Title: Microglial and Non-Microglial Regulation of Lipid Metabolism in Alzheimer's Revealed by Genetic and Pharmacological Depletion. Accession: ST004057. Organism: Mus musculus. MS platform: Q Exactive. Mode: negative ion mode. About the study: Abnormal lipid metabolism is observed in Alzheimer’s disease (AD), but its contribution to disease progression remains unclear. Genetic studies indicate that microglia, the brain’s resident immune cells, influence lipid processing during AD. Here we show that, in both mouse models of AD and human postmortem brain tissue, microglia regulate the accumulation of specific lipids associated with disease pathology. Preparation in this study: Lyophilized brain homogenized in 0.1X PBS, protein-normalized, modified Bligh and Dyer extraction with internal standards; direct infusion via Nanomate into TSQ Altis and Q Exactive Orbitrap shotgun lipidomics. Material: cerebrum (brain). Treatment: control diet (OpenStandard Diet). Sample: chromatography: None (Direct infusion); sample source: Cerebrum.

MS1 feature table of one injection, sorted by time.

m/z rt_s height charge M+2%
663.565 194 2.3e4 - -
812.578 194 2.3e4 - -
876.933 194 2.2e4 - -
959.420 194 2.2e4 - -
777.361 194 2.2e4 - -
798.643 194 2.2e4 - -
642.494 194 2.1e4 - -
818.839 194 2.1e4 - -
585.508 194 2.1e4 - -
983.917 194 2.0e4 - -
905.827 194 2.0e4 - -
814.735 194 2.0e4 - -
758.495 194 2.0e4 - -
562.518 194 1.9e4 - -
618.329 194 1.9e4 - -
807.533 194 1.9e4 - -
586.323 194 1.9e4 - -
830.590 194 1.8e4 - -
948.838 194 6.5e4 - -
650.401 194 6.4e4 1 -
581.513 194 5.8e4 1 -
760.484 194 5.1e4 2 -
979.130 194 4.9e4 - -
587.319 194 4.6e4 - -
743.439 194 3.9e4 - -
836.941 194 3.8e4 - -
974.829 194 3.7e4 - -
723.476 194 3.6e4 2 -
791.937 194 3.6e4 - -
776.940 194 3.5e4 - -
686.855 194 3.4e4 - -
970.936 194 3.0e4 - -
655.549 194 2.9e4 - -
890.929 194 2.8e4 - -
750.934 194 2.8e4 - -
621.450 194 2.6e4 - -
734.970 194 2.5e4 - -
683.499 194 2.5e4 - -
846.526 194 2.5e4 - -
768.543 194 2.4e4 - -
